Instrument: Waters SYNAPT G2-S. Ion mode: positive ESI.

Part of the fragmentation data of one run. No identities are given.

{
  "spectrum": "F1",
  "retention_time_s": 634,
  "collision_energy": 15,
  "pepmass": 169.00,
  "mz_array": [68.901,68.970,72.076,78.882,89.108,113.846,121.146,144.010,145.880,160.853],
  "intensity_array": [100.00,67.72,96.78,61.28,61.28,96.78,96.78,83.89,93.55,100.00]
}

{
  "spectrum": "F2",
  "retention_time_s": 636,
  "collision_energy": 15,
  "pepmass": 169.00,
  "mz_array": [51.981,64.923,72.042,80.976,105.002,110.911,127.004,131.891,142.092,165.975],
  "intensity_array": [59.38,59.38,100.00,93.75,68.75,59.38,59.91,68.75,59.38,62.50]
}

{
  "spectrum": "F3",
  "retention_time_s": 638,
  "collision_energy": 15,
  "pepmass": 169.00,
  "mz_array": [53.981,65.915,86.001,91.864,96.889,97.985,104.972,118.038,136.040,138.121],
  "intensity_array": [54.30,60.01,82.86,79.98,88.57,59.86,100.00,77.15,68.55,82.86]
}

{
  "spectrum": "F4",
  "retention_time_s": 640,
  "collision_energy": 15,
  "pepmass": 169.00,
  "mz_array": [79.003,92.129,93.857,99.946,105.123,113.131,115.836,127.991,165.920,167.076],
  "intensity_array": [73.83,100.00,59.47,54.05,56.74,78.37,62.16,56.74,83.79,67.58]
}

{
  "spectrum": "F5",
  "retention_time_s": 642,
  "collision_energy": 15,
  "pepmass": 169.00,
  "mz_array": [54.025,71.952,88.991,93.895,104.131,111.842,124.156,125.918,137.043,157.947],
  "intensity_array": [100.00,69.68,87.89,60.60,63.62,90.92,62.89,96.97,97.31,72.71]
}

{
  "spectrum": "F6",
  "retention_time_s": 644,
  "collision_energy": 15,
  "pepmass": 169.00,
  "mz_array": [63.895,68.026,72.973,101.031,113.069,124.116,127.917,135.114,154.804,167.095],
  "intensity_array": [50.54,50.54,67.38,100.00,54.05,61.77,53.37,53.37,67.38,58.98]
}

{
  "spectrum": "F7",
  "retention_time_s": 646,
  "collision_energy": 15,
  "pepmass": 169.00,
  "mz_array": [54.892,59.907,79.935,95.906,97.038,105.982,129.028,131.908,147.876,161.184],
  "intensity_array": [74.37,74.37,53.86,100.00,58.98,80.03,79.49,65.33,69.24,76.90]
}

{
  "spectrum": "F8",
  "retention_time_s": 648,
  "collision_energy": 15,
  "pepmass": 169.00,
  "mz_array": [69.886,71.887,76.089,84.949,97.876,103.058,104.922,139.969,140.163,147.985],
  "intensity_array": [100.00,88.87,88.87,57.81,94.43,60.79,73.93,86.13,86.13,55.57]
}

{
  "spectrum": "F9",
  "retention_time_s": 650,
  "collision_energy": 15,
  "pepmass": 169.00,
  "mz_array": [72.952,80.971,87.083,122.868,130.026,134.103,136.048,142.865,152.130,161.893],
  "intensity_array": [85.30,85.30,61.77,75.34,85.30,61.77,70.61,100.00,91.16,85.30]
}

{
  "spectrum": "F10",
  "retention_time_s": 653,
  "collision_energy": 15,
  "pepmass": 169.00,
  "mz_array": [79.999,81.899,82.076,85.978,94.056,118.949,121.097,128.008,158.931,163.036],
  "intensity_array": [55.86,85.11,55.86,64.70,100.00,58.84,71.53,88.23,85.25,88.23]
}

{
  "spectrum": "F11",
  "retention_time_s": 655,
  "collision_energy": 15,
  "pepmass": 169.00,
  "mz_array": [70.018,74.081,94.081,96.907,102.956,118.998,129.859,135.045,138.041,142.913],
  "intensity_array": [59.33,59.38,58.06,68.75,81.25,68.75,100.00,59.38,67.92,76.95]
}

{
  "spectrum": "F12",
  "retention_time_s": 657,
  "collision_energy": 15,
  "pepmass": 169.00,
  "mz_array": [53.973,60.041,71.900,74.921,96.018,105.082,110.080,112.889,125.942,137.042],
  "intensity_array": [99.90,75.59,100.00,98.54,70.02,100.00,65.82,100.00,73.34,68.90]
}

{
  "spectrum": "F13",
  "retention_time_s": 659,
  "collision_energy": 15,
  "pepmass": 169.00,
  "mz_array": [53.066,63.022,70.940,71.065,97.094,100.063,107.978,123.892,129.958,167.076],
  "intensity_array": [93.55,67.72,99.66,99.07,100.00,96.78,96.78,64.50,96.78,93.55]
}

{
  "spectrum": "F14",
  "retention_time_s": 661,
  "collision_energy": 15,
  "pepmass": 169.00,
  "mz_array": [87.903,93.968,97.123,100.864,105.053,123.893,130.928,133.951,134.022,167.036],
  "intensity_array": [45.83,100.00,68.75,71.04,45.83,68.75,73.34,45.83,47.51,45.83]
}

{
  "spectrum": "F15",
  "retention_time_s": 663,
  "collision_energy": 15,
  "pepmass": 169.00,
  "mz_array": [73.025,74.050,81.098,83.009,83.909,88.987,134.939,150.038,155.136,166.973],
  "intensity_array": [100.00,47.83,67.38,47.83,65.23,69.58,69.58,60.89,50.00,69.58]
}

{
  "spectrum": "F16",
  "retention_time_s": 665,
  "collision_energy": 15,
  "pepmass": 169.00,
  "mz_array": [62.073,78.937,84.051,103.995,130.057,131.925,132.988,142.035,153.112,163.049],
  "intensity_array": [100.00,93.75,62.50,96.88,93.75,59.38,96.88,96.88,59.38,59.38]
}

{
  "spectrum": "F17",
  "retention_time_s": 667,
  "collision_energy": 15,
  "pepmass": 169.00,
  "mz_array": [51.940,85.046,85.063,91.885,93.872,98.008,109.852,135.901,137.116,143.853],
  "intensity_array": [100.00,87.89,93.95,90.92,96.97,90.92,87.89,90.92,96.97,90.92]
}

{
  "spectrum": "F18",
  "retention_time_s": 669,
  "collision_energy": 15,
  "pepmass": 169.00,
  "mz_array": [50.047,54.028,73.997,86.071,92.099,96.885,105.988,126.013,134.148,163.851],
  "intensity_array": [70.61,61.77,58.84,100.00,61.77,58.84,61.77,58.84,85.30,82.37]
}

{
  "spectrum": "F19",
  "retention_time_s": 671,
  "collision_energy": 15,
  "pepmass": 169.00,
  "mz_array": [55.033,60.896,73.087,99.068,120.129,131.930,133.852,138.969,145.887,160.191],
  "intensity_array": [58.06,67.24,100.00,90.33,61.28,61.28,100.00,93.55,64.06,58.20]
}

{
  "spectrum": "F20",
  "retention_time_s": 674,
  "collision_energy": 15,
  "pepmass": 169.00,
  "mz_array": [57.087,88.924,97.925,102.889,107.923,114.082,127.915,129.010,139.943,161.143],
  "intensity_array": [60.01,100.00,54.30,54.30,91.41,54.30,81.69,85.69,54.30,57.13]
}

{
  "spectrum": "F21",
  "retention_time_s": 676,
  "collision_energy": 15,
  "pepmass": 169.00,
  "mz_array": [61.000,68.948,70.069,74.973,75.876,97.075,98.107,134.850,143.177,151.107],
  "intensity_array": [62.06,100.00,62.06,65.53,67.92,62.06,62.06,65.53,65.53,82.76]
}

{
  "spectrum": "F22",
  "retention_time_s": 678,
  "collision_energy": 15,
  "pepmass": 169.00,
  "mz_array": [53.906,59.013,68.935,71.954,101.947,102.858,103.972,121.098,130.946,131.163],
  "intensity_array": [57.59,90.94,81.83,57.59,96.96,68.25,63.67,100.00,90.94,96.96]
}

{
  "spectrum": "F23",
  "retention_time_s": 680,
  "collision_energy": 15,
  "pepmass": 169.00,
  "mz_array": [56.977,68.039,70.090,84.014,85.932,111.092,135.053,135.894,137.043,151.042],
  "intensity_array": [52.64,100.00,81.59,60.55,60.55,63.13,94.73,78.96,73.68,76.32]
}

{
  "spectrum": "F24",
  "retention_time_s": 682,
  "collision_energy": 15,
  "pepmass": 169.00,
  "mz_array": [54.085,65.076,68.889,85.898,93.977,105.021,114.047,122.987,129.105,164.204],
  "intensity_array": [85.30,59.67,85.30,82.37,85.30,64.70,88.23,91.16,100.00,64.01]
}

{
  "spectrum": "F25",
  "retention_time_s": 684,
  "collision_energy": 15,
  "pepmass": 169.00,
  "mz_array": [56.974,58.925,61.928,62.931,62.989,63.916,73.031,118.075,124.013,129.873],
  "intensity_array": [86.23,92.38,62.50,92.38,61.62,100.00,89.31,61.62,75.39,92.38]
}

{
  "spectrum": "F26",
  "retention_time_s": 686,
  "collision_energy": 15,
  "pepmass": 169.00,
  "mz_array": [51.912,59.057,113.017,117.929,118.103,126.850,127.842,140.008,154.180,163.984],
  "intensity_array": [80.57,88.87,86.13,61.13,88.87,100.00,58.35,83.35,63.87,83.35]
}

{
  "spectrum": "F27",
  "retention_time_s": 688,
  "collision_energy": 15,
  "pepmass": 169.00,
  "mz_array": [53.019,63.058,68.903,75.069,77.059,83.014,118.118,126.094,127.164,138.045],
  "intensity_array": [100.00,91.16,66.60,85.30,82.37,85.30,85.30,85.30,85.30,88.23]
}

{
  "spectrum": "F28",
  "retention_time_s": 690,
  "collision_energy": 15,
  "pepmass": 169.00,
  "mz_array": [61.036,63.898,65.894,73.892,95.049,116.087,122.012,142.093,149.956,162.953],
  "intensity_array": [100.00,82.22,79.82,88.42,85.56,88.42,82.69,96.96,65.61,82.69]
}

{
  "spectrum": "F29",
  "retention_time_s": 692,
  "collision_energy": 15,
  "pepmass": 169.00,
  "mz_array": [64.095,70.018,90.040,100.907,110.009,118.842,124.879,128.090,138.833,142.005],
  "intensity_array": [92.33,70.95,64.50,68.80,96.78,100.00,64.50,64.45,74.17,67.72]
}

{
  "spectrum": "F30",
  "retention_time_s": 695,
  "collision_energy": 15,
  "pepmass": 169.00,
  "mz_array": [70.022,78.914,89.069,92.889,100.048,102.001,114.034,121.986,131.911,153.810],
  "intensity_array": [100.00,93.55,93.55,67.72,96.78,64.50,61.28,61.28,100.00,93.55]
}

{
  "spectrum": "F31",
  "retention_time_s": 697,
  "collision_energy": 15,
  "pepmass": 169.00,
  "mz_array": [65.000,69.015,87.952,99.902,118.972,127.065,131.985,138.091,159.164,164.173],
  "intensity_array": [88.32,62.39,88.32,100.00,57.84,57.84,63.95,88.32,57.84,57.84]
}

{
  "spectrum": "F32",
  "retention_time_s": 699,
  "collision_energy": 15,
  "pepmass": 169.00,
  "mz_array": [88.920,90.036,108.964,115.941,117.880,126.994,128.117,137.135,143.016,146.030],
  "intensity_array": [65.92,68.07,47.73,100.00,65.92,68.16,70.46,50.00,75.00,68.16]
}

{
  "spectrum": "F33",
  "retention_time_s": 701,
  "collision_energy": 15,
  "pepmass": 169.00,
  "mz_array": [61.001,64.036,70.056,103.090,104.847,109.068,125.157,126.979,128.097,129.949],
  "intensity_array": [70.95,93.55,93.55,58.06,64.50,58.06,100.00,66.36,83.89,96.78]
}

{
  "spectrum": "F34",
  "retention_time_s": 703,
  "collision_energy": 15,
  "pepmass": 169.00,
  "mz_array": [61.019,75.939,76.104,80.912,86.950,90.965,101.948,140.007,143.826,154.910],
  "intensity_array": [55.32,58.94,83.30,71.78,100.00,81.79,65.38,53.27,58.98,58.98]
}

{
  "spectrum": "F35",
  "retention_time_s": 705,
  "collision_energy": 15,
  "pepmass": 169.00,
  "mz_array": [52.034,56.892,73.983,101.995,124.023,129.156,134.062,138.154,139.148,142.097],
  "intensity_array": [90.62,65.62,62.50,68.21,81.25,100.00,69.09,68.75,93.75,65.62]
}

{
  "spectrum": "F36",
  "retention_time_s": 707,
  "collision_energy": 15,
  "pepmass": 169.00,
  "mz_array": [51.044,70.066,74.096,86.089,109.046,112.033,121.831,134.919,139.005,141.882],
  "intensity_array": [60.01,96.68,63.33,63.33,70.02,66.65,66.02,79.98,100.00,93.31]
}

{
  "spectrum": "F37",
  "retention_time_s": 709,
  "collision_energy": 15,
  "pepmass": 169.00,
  "mz_array": [62.975,66.088,96.939,107.010,109.117,113.879,117.063,137.929,148.838,160.868],
  "intensity_array": [61.28,90.33,64.50,96.78,96.78,89.79,61.28,96.78,100.00,96.78]
}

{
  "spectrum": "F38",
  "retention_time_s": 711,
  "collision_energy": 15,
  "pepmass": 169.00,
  "mz_array": [73.023,73.085,73.907,76.921,81.900,107.008,110.073,124.948,131.951,136.115],
  "intensity_array": [54.54,54.54,100.00,90.92,54.54,54.54,78.81,57.57,87.89,87.89]
}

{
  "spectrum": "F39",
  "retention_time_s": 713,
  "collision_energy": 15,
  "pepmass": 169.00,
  "mz_array": [62.056,64.966,65.921,66.073,67.942,87.937,91.109,92.128,101.961,120.101],
  "intensity_array": [100.00,87.74,96.78,93.55,93.55,96.78,90.33,74.17,96.78,93.55]
}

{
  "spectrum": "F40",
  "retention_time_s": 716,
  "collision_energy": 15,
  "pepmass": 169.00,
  "mz_array": [52.971,56.943,69.034,71.970,86.098,144.818,144.977,147.165,147.858,153.003],
  "intensity_array": [65.53,75.84,71.60,75.19,72.42,72.42,65.53,72.42,65.53,100.00]
}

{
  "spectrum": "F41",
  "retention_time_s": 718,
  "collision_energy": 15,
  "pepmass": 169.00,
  "mz_array": [54.959,88.025,102.078,102.983,113.896,127.859,130.063,137.056,139.987,146.180],
  "intensity_array": [69.73,88.57,85.69,85.69,97.12,63.28,100.00,82.86,91.41,85.69]
}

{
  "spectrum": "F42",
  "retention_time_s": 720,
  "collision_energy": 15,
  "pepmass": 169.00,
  "mz_array": [58.937,67.955,76.093,78.102,83.946,84.083,88.904,89.081,101.967,158.827],
  "intensity_array": [75.34,82.03,81.30,74.37,79.49,100.00,84.62,79.49,79.49,61.52]
}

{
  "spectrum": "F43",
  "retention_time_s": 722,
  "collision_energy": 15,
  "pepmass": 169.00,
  "mz_array": [71.979,75.989,76.103,76.993,113.084,121.011,121.937,125.832,126.984,128.054],
  "intensity_array": [100.00,66.70,64.65,93.99,97.95,99.71,93.99,65.92,90.97,87.94]
}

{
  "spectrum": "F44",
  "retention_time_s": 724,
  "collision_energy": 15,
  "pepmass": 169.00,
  "mz_array": [62.018,65.983,69.045,91.902,97.001,113.109,115.039,124.841,133.887,159.182],
  "intensity_array": [77.49,100.00,58.49,61.61,67.74,64.47,82.46,85.43,94.22,67.74]
}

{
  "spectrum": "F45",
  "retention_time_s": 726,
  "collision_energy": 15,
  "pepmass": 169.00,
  "mz_array": [68.964,69.988,71.896,92.883,100.952,109.108,124.087,135.862,135.943,145.839],
  "intensity_array": [100.00,93.77,90.66,96.89,93.77,93.77,100.00,90.66,96.89,96.89]
}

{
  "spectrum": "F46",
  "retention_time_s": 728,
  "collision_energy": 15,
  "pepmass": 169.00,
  "mz_array": [63.977,63.990,71.006,108.916,119.980,127.062,129.886,137.080,162.040,164.861],
  "intensity_array": [71.09,71.09,71.09,66.65,77.78,66.65,68.90,66.65,100.00,66.65]
}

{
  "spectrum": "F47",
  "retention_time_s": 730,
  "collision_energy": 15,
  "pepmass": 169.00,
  "mz_array": [57.007,63.059,83.060,95.905,110.986,111.962,130.147,133.115,134.087,152.048],
  "intensity_array": [65.72,58.54,64.99,82.86,82.86,82.86,82.86,60.01,100.00,71.44]
}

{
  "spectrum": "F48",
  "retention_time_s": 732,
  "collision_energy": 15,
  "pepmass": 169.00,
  "mz_array": [52.938,67.905,69.056,72.924,78.875,94.883,94.954,136.031,139.098,142.033],
  "intensity_array": [60.60,66.65,60.60,90.92,57.57,90.92,96.97,63.62,100.00,99.56]
}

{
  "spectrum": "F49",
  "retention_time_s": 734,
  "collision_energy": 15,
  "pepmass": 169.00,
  "mz_array": [65.890,69.046,76.075,90.032,119.885,123.091,126.906,128.119,136.870,152.061],
  "intensity_array": [100.00,97.80,96.97,93.95,87.89,81.84,63.62,75.78,66.65,69.68]
}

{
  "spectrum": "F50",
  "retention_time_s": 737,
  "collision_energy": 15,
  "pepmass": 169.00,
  "mz_array": [65.009,67.006,68.916,87.874,92.967,98.126,111.911,124.856,127.160,142.850],
  "intensity_array": [100.00,83.40,92.33,86.38,83.40,92.33,86.33,72.90,86.38,65.04]
}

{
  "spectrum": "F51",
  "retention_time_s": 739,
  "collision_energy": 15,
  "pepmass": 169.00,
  "mz_array": [56.932,64.049,72.106,72.933,84.056,90.092,96.062,98.056,115.107,140.068],
  "intensity_array": [88.26,91.21,88.26,97.11,85.32,93.34,85.32,87.39,100.00,85.32]
}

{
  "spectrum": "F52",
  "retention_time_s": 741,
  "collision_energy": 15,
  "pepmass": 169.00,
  "mz_array": [70.007,70.906,74.070,79.015,90.063,104.118,118.969,119.882,120.992,136.915],
  "intensity_array": [79.54,82.32,87.11,67.72,74.17,67.72,87.11,100.00,93.55,93.12]
}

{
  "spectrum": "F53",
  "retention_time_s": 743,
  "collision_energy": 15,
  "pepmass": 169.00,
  "mz_array": [53.960,56.031,61.062,89.101,108.018,116.874,138.827,149.148,155.841,157.936],
  "intensity_array": [73.03,71.83,83.05,100.00,65.75,69.19,83.05,96.91,72.68,69.19]
}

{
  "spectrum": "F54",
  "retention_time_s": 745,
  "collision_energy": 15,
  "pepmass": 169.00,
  "mz_array": [53.977,60.992,66.093,68.048,69.017,76.064,113.924,128.121,130.955,143.966],
  "intensity_array": [87.35,62.50,96.88,71.88,100.00,65.62,90.62,78.12,96.88,71.88]
}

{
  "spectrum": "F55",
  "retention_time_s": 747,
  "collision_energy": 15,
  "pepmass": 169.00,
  "mz_array": [53.000,70.065,73.107,86.954,92.090,95.954,100.910,114.126,129.009,160.978],
  "intensity_array": [87.89,69.68,57.57,84.86,93.95,73.34,93.95,84.86,100.00,84.86]
}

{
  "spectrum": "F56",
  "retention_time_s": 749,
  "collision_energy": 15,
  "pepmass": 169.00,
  "mz_array": [58.995,64.019,69.944,90.992,96.071,114.868,126.013,129.927,137.831,152.003],
  "intensity_array": [74.44,90.89,57.55,57.55,60.82,57.55,60.58,100.00,66.65,66.65]
}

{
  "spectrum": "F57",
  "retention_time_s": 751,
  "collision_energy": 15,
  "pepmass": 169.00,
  "mz_array": [67.936,69.011,72.063,100.895,107.973,121.888,122.136,124.011,128.971,129.825],
  "intensity_array": [93.75,90.92,96.09,87.89,72.71,100.00,65.33,66.65,87.89,78.81]
}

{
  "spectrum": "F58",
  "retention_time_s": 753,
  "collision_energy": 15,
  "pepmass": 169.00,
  "mz_array": [70.016,88.916,110.041,115.100,125.107,128.119,129.097,131.839,134.154,158.898],
  "intensity_array": [79.49,79.49,66.65,76.90,74.37,92.29,100.00,76.90,71.78,76.90]
}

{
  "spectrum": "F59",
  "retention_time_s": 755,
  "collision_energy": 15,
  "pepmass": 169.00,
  "mz_array": [59.949,63.008,86.872,89.935,98.033,124.087,124.910,130.854,138.155,152.118],
  "intensity_array": [67.43,76.76,76.76,72.07,100.00,93.02,69.78,72.07,69.78,88.38]
}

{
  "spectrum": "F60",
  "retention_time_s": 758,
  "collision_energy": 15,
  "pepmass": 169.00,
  "mz_array": [65.959,70.035,97.064,99.062,103.133,111.147,143.059,144.811,156.027,166.024],
  "intensity_array": [39.36,46.83,38.77,36.74,59.18,100.00,38.77,36.91,46.95,38.77]
}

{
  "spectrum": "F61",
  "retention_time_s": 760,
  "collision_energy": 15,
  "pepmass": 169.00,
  "mz_array": [68.093,76.063,86.981,95.042,95.110,96.058,110.071,129.110,143.186,144.964],
  "intensity_array": [70.21,63.33,96.68,96.68,100.00,83.35,79.98,73.34,93.31,63.53]
}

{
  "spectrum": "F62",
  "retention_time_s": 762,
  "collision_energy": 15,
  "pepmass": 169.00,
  "mz_array": [68.900,73.931,73.988,84.076,94.933,96.071,110.029,142.932,152.116,166.128],
  "intensity_array": [73.35,100.00,93.32,70.01,63.33,96.66,67.37,96.66,66.67,63.27]
}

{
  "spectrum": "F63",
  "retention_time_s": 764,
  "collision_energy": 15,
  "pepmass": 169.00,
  "mz_array": [51.983,66.908,91.955,95.081,95.097,103.110,124.960,130.066,163.861,164.907],
  "intensity_array": [86.67,93.31,93.31,70.02,83.64,100.00,96.68,89.99,100.00,100.00]
}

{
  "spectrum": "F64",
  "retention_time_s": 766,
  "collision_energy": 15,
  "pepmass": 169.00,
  "mz_array": [54.085,55.926,80.891,93.894,100.938,101.081,128.119,133.830,160.021,167.074],
  "intensity_array": [74.98,80.44,100.00,59.34,59.34,78.09,74.98,96.85,87.47,65.60]
}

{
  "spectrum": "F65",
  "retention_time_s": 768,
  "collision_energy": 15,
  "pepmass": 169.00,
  "mz_array": [60.090,67.959,76.004,84.082,90.923,96.999,111.093,122.940,128.118,141.046],
  "intensity_array": [42.85,59.28,46.29,55.22,57.42,40.75,100.00,51.86,44.43,61.13]
}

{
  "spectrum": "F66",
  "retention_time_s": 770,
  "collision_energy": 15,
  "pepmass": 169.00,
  "mz_array": [60.061,67.054,75.908,86.872,93.002,94.992,118.866,118.958,126.103,167.072],
  "intensity_array": [93.95,90.92,87.89,69.68,96.97,57.57,100.00,57.57,57.57,69.68]
}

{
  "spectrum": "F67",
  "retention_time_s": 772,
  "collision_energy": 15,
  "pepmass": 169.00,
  "mz_array": [54.934,62.920,68.972,73.034,92.889,96.084,112.084,126.104,138.844,150.905],
  "intensity_array": [80.66,100.00,90.33,63.13,93.55,77.44,61.28,63.57,77.44,61.28]
}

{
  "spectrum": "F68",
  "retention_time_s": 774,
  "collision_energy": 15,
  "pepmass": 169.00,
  "mz_array": [60.016,62.031,68.878,71.084,90.117,114.022,115.094,117.140,131.045,160.995],
  "intensity_array": [100.00,96.78,96.78,96.78,100.00,82.86,95.80,96.78,100.00,96.78]
}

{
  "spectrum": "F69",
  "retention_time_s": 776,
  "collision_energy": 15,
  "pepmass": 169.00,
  "mz_array": [65.039,68.977,71.964,93.109,105.907,106.146,108.088,120.943,136.963,157.835],
  "intensity_array": [75.68,67.29,100.00,70.02,75.68,86.47,89.21,86.47,83.79,81.10]
}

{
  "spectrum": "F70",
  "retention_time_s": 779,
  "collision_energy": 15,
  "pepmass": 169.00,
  "mz_array": [51.025,54.951,59.086,86.979,88.937,123.067,124.086,125.104,145.157,154.066],
  "intensity_array": [59.38,59.38,62.35,59.38,100.00,62.50,87.50,75.00,87.50,78.12]
}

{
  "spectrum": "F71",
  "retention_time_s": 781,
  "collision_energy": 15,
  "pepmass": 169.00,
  "mz_array": [63.085,69.902,70.025,81.083,107.054,111.080,126.101,128.944,140.941,149.924],
  "intensity_array": [62.79,57.57,87.89,69.68,87.89,100.00,63.62,87.89,75.78,86.04]
}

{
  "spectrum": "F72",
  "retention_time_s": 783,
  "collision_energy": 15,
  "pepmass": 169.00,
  "mz_array": [54.932,56.985,67.985,78.976,98.131,112.088,116.115,126.964,128.120,165.977],
  "intensity_array": [78.37,81.10,81.10,83.79,86.47,97.22,81.10,81.10,100.00,78.37]
}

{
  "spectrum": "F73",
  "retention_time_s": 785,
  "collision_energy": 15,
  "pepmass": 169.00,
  "mz_array": [66.928,68.028,71.941,77.897,125.046,126.163,136.077,137.128,140.863,154.104],
  "intensity_array": [63.33,63.33,60.01,67.63,63.33,63.33,63.33,96.68,96.68,100.00]
}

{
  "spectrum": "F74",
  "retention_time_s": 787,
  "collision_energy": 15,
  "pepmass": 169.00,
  "mz_array": [60.023,65.961,69.001,70.893,76.911,89.889,108.855,125.944,126.959,161.150],
  "intensity_array": [67.72,100.00,83.89,90.33,83.20,64.50,96.78,86.72,80.66,100.00]
}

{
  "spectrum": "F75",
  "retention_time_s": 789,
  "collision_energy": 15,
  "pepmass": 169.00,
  "mz_array": [57.937,57.940,74.965,97.962,114.102,123.011,123.948,142.078,152.064,157.948],
  "intensity_array": [36.62,68.02,60.11,56.54,100.00,37.28,35.82,49.00,43.36,56.54]
}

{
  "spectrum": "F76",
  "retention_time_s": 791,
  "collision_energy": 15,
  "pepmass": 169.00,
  "mz_array": [63.010,90.986,109.117,126.057,130.006,134.059,136.954,137.989,159.810,161.191],
  "intensity_array": [63.63,90.88,90.88,100.00,84.84,90.88,84.84,90.88,75.77,72.74]
}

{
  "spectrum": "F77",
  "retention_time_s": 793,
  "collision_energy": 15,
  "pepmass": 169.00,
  "mz_array": [71.055,79.939,81.944,98.072,101.958,110.879,111.092,128.118,143.152,152.118],
  "intensity_array": [55.27,78.96,63.13,52.64,84.57,60.55,65.77,100.00,76.32,57.91]
}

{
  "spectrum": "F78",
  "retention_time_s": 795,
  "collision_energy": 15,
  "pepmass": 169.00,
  "mz_array": [69.887,70.073,95.920,98.872,106.072,114.103,123.055,127.124,130.072,136.152],
  "intensity_array": [100.00,62.50,100.00,71.84,62.60,71.84,65.61,90.61,90.61,93.72]
}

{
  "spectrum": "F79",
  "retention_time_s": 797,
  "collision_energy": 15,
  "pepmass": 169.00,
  "mz_array": [64.015,68.889,86.106,93.124,101.900,126.066,129.879,134.858,137.885,152.120],
  "intensity_array": [91.65,83.35,80.57,77.78,77.78,83.35,100.00,66.65,69.43,80.57]
}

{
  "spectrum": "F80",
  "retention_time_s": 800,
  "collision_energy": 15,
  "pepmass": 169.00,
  "mz_array": [58.040,81.048,97.109,111.092,119.974,126.952,131.012,132.154,149.964,152.083],
  "intensity_array": [80.57,80.57,58.06,100.00,77.69,52.78,86.13,83.35,52.78,71.88]
}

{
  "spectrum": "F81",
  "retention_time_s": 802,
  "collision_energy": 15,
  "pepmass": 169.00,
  "mz_array": [66.993,68.044,68.050,75.055,76.934,126.959,128.977,136.942,140.114,145.043],
  "intensity_array": [63.33,96.68,66.65,56.69,60.01,63.33,56.69,100.00,70.02,60.01]
}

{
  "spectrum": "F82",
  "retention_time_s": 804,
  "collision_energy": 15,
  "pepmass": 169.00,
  "mz_array": [82.905,83.874,86.096,91.002,95.059,112.090,139.969,149.073,152.121,164.000],
  "intensity_array": [100.00,56.54,43.43,39.14,67.38,50.00,41.31,41.31,73.93,50.00]
}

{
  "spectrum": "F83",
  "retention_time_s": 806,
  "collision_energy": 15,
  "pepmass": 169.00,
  "mz_array": [59.070,63.048,66.044,83.059,84.054,91.078,97.078,123.096,131.960,143.818],
  "intensity_array": [45.00,50.00,53.32,45.00,39.99,54.98,36.67,100.00,50.00,41.67]
}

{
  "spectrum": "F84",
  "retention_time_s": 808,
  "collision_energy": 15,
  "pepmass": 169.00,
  "mz_array": [58.953,69.961,70.060,76.069,89.061,90.059,132.099,135.133,152.123,166.986],
  "intensity_array": [100.00,44.68,47.51,47.51,50.00,62.99,45.00,45.00,50.10,54.98]
}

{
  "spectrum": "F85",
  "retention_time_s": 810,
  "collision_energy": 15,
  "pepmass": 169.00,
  "mz_array": [73.963,84.083,86.962,96.865,97.872,126.102,126.171,127.041,131.971,164.165],
  "intensity_array": [100.00,66.65,82.18,76.66,100.00,73.34,76.66,93.31,89.99,96.68]
}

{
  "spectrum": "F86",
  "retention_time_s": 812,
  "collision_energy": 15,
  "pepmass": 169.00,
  "mz_array": [60.019,60.046,74.890,86.099,107.045,111.077,116.126,138.974,144.099,148.088],
  "intensity_array": [51.51,61.52,87.89,69.68,54.54,90.92,60.60,100.00,63.62,66.36]
}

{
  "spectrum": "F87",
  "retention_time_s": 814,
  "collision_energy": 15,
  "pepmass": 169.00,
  "mz_array": [57.893,64.899,75.090,111.091,114.979,120.156,121.048,141.018,147.823,164.826],
  "intensity_array": [65.23,67.38,60.84,100.00,56.54,63.04,60.89,73.93,63.04,65.23]
}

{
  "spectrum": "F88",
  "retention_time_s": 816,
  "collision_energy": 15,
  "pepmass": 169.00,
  "mz_array": [73.968,83.056,86.060,98.063,117.047,123.153,129.876,147.878,149.029,166.962],
  "intensity_array": [59.40,62.53,93.75,65.65,96.91,62.53,68.77,100.00,65.65,84.42]
}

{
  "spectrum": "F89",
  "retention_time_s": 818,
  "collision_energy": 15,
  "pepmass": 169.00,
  "mz_array": [63.947,72.956,80.977,82.067,109.116,110.073,123.876,137.135,142.097,151.049],
  "intensity_array": [79.49,76.90,84.62,97.41,76.90,71.78,66.65,74.37,100.00,79.49]
}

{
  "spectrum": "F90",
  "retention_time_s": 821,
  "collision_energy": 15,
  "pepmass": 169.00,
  "mz_array": [66.885,71.972,82.080,87.093,95.919,98.072,100.074,120.881,126.939,128.086],
  "intensity_array": [69.19,93.95,87.89,90.92,90.92,93.95,78.81,99.95,100.00,87.11]
}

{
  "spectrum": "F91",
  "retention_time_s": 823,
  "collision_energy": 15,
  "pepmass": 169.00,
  "mz_array": [51.941,60.023,69.089,70.926,95.061,102.063,109.930,115.985,135.969,140.087],
  "intensity_array": [45.85,66.50,47.09,65.77,75.63,77.93,71.04,47.09,55.03,100.00]
}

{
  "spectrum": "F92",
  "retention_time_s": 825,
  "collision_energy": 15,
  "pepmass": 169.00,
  "mz_array": [70.981,102.954,106.131,110.111,117.966,128.118,135.090,143.976,145.075,163.914],
  "intensity_array": [69.58,87.50,90.62,93.75,65.62,81.25,100.00,93.75,90.62,68.75]
}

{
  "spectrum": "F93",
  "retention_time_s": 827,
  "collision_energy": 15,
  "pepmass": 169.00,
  "mz_array": [60.998,62.961,100.916,108.950,109.104,126.889,132.093,150.095,154.149,157.147],
  "intensity_array": [63.36,60.59,87.85,63.61,100.00,96.95,60.59,66.35,90.90,87.85]
}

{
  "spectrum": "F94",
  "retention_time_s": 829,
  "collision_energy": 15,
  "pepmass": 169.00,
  "mz_array": [82.088,84.056,86.910,93.056,97.889,99.065,103.116,103.919,113.842,126.868],
  "intensity_array": [66.99,100.00,78.17,89.36,80.96,83.64,80.96,80.96,80.96,78.17]
}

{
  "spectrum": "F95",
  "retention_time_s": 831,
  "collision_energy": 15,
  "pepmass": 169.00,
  "mz_array": [57.988,68.982,74.912,86.097,87.079,94.886,107.114,111.092,127.951,128.117],
  "intensity_array": [50.20,56.35,52.73,50.93,52.73,50.93,61.82,100.00,52.73,52.73]
}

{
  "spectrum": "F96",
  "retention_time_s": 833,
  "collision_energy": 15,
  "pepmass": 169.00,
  "mz_array": [56.895,56.964,71.102,78.995,93.057,94.923,97.076,111.091,132.900,153.996],
  "intensity_array": [50.98,79.98,50.00,50.00,62.50,50.00,100.00,52.49,75.00,70.02]
}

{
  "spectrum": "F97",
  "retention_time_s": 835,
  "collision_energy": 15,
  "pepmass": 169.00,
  "mz_array": [55.904,58.899,68.912,69.970,75.961,76.032,79.038,84.081,91.064,137.061],
  "intensity_array": [86.13,83.35,62.68,86.13,58.35,57.27,59.85,100.00,58.35,83.35]
}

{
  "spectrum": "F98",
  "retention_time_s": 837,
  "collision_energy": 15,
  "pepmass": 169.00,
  "mz_array": [52.075,60.954,65.958,84.044,89.918,95.917,96.122,113.045,126.887,137.958],
  "intensity_array": [61.28,96.76,58.04,87.10,93.52,61.28,100.00,77.38,61.28,64.48]
}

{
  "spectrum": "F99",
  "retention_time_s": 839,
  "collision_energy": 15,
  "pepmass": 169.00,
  "mz_array": [50.987,63.988,74.106,100.045,111.093,122.071,129.060,134.039,142.154,166.897],
  "intensity_array": [55.87,100.00,58.78,88.18,79.39,88.18,91.17,58.78,61.74,67.61]
}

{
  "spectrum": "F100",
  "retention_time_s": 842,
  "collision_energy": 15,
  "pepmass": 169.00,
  "mz_array": [64.960,66.966,79.968,84.016,111.093,128.118,138.048,140.100,156.974,163.095],
  "intensity_array": [77.29,45.56,100.00,75.00,52.10,50.00,77.29,75.00,57.42,65.92]
}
